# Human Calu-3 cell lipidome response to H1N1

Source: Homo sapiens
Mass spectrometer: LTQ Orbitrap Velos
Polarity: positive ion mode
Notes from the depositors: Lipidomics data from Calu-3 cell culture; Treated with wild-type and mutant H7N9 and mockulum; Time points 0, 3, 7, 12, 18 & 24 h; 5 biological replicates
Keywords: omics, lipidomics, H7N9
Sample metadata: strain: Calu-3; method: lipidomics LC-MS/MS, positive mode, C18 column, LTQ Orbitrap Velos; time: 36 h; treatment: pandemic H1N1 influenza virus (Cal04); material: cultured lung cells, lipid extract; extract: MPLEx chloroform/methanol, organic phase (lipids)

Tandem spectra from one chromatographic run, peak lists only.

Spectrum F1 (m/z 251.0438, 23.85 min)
Product m/z|RelativeIntensity
234.2121|5
233.1864|100
219.2043|6
215.2316|14
209.1622|5
193.1564|7
191.2449|11
187.2328|6
175.0054|33
117.0203|10

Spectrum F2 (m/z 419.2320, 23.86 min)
Product m/z|RelativeIntensity
401.1911|4
323.2575|2
297.1331|100
221.0530|42
219.0679|6
193.0424|16
117.0069|23

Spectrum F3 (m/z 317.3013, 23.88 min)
Product m/z|RelativeIntensity
314.8952|36
299.3109|54
299.2353|45
299.1935|46
276.9638|100
271.2023|64
214.8993|28
165.0241|26
140.9570|25
123.1147|41

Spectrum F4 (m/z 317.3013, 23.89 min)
Product m/z|RelativeIntensity
300.1998|13
299.2585|100
275.2354|15
261.2910|7
257.2621|11
253.1565|7
233.1378|10
215.1830|9
93.0907|65
75.0753|13

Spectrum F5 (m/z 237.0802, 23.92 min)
Product m/z|RelativeIntensity
237.0804|7
195.0333|100
152.9871|3
134.9768|10
116.9665|79

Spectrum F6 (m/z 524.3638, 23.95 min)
Product m/z|RelativeIntensity
524.3650|14
506.3535|6
184.0708|100
104.1058|33

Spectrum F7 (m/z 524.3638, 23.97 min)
Product m/z|RelativeIntensity
507.4763|3
506.4010|100
469.1646|31
317.2831|9
184.1061|41

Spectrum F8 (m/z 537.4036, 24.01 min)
Product m/z|RelativeIntensity
521.2416|15
520.2035|100
519.5507|39
505.1163|9
504.2125|31
477.3206|6
435.3104|5
399.1844|10
282.0666|11
281.1422|9

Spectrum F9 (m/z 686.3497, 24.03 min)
Product m/z|RelativeIntensity
669.4069|100
668.4113|20
628.4543|7
625.3499|8
524.2653|17
431.0594|25
430.1474|16
429.1195|21
355.0209|8
283.0607|6

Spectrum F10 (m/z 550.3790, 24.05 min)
Product m/z|RelativeIntensity
541.2975|3
533.3641|11
532.4417|75
491.9850|2
490.3124|2
378.4204|3
184.0367|100

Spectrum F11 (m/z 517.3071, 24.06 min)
Product m/z|RelativeIntensity
517.3090|100
461.1700|8
458.2650|14
457.2765|6
390.8919|6
355.2475|48
313.8169|6
311.1164|6
258.7758|6
104.1060|6

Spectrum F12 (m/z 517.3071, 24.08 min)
Product m/z|RelativeIntensity
508.4870|19
500.3687|71
499.2379|100
461.2224|54
459.6538|20
458.0894|34
457.3067|47
431.6522|19
355.4053|24
311.0957|18

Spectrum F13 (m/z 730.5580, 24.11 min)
Product m/z|RelativeIntensity
390.0296|7
330.9562|11
221.1348|3
184.0705|19
177.1095|26
133.0841|100
131.0684|6
117.0894|14
111.1154|5
97.1000|7

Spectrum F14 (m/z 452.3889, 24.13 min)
Product m/z|RelativeIntensity
434.2973|5
378.2725|8
376.0500|2
298.3061|25
280.2960|100
258.2755|9
239.1447|3
177.1096|3
155.0081|4
133.0841|20

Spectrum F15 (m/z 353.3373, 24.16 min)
Product m/z|RelativeIntensity
191.1765|33
151.1459|54
149.1303|28
137.1305|47
127.1100|17
123.1152|76
111.1154|45
109.0997|100
97.0999|42
95.0843|39

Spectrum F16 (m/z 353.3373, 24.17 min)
Product m/z|RelativeIntensity
335.3350|75
317.3326|100
309.3074|31
193.1888|65
191.1254|40
165.1346|37
151.1014|83
137.0561|58
123.1451|49
109.0769|61

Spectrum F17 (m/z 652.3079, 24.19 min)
Product m/z|RelativeIntensity
635.2801|100
579.2210|8
511.3899|13
309.2763|3
186.0746|4
185.0739|6
184.0705|57
177.1091|5
157.0836|24
133.0842|15

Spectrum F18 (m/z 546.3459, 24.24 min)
Product m/z|RelativeIntensity
546.3450|6
487.2720|100
341.3004|6
146.9796|11
133.0841|2
104.1057|52

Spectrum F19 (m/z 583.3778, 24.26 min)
Product m/z|RelativeIntensity
527.1779|20
526.1758|5
471.1163|4
395.0855|5
394.0836|4
339.0241|3
338.0223|3
219.1710|100
163.1093|3

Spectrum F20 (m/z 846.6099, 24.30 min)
Product m/z|RelativeIntensity
828.5649|25
819.6097|5
809.6648|5
802.4973|6
761.6918|10
759.6699|8
661.6895|100
646.6807|4
639.6681|8
564.4780|6

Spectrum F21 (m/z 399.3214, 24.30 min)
Product m/z|RelativeIntensity
381.3098|14
310.2778|64
309.2743|100
271.2008|4
199.0699|18
143.0083|7
111.0424|5
109.0997|6
109.0633|29
97.0635|22

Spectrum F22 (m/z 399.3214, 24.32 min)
Product m/z|RelativeIntensity
381.3632|45
363.2883|5
343.2249|4
310.3035|26
309.2005|16
299.1024|100
273.3198|4
271.2186|5
255.0976|19
199.0488|13

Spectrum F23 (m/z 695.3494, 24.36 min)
Product m/z|RelativeIntensity
678.3840|70
677.4092|58
676.6043|100
639.2690|63
635.2499|87
619.2565|40
610.3380|65
553.2775|34
294.9455|48
184.0197|69

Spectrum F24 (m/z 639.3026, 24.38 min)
Product m/z|RelativeIntensity
639.3026|15
583.2401|100
582.2375|22
527.1783|31
526.1754|16
395.0857|7
394.0843|9
393.0807|6
338.0223|3
184.0708|3

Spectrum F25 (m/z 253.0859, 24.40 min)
Product m/z|RelativeIntensity
229.9204|33
211.0277|12
195.0327|39
192.9997|15
168.9816|100
150.9534|11
132.9612|20
126.9352|11
116.9665|36
108.9252|47

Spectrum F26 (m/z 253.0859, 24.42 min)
Product m/z|RelativeIntensity
235.1750|100
217.1353|28
210.9959|78
207.1985|8
197.1934|9
196.2032|9
195.0092|78
193.0243|49
155.1246|6
59.0618|29

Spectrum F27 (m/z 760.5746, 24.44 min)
Product m/z|RelativeIntensity
743.5320|25
742.4623|15
662.5999|6
575.5876|9
547.4030|11
505.2642|7
504.2420|5
283.0978|5
281.9997|5
183.9829|100

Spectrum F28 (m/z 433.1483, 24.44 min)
Product m/z|RelativeIntensity
433.1476|17
377.0867|6
322.9118|2
321.0232|2
320.9146|4
244.9938|4
212.9437|3
210.9470|26
208.9502|18
98.9830|100

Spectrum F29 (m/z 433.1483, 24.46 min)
Product m/z|RelativeIntensity
416.3492|4
415.3517|8
377.1129|99
373.4344|3
322.8929|79
320.9062|100
318.9400|17
210.9857|8
208.9403|6

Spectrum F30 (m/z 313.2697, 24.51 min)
Product m/z|RelativeIntensity
313.2693|100
257.2437|12
239.2333|4
137.1305|2
123.1151|5
111.1153|1
109.0997|9
103.0740|2
97.0999|4
95.0843|12
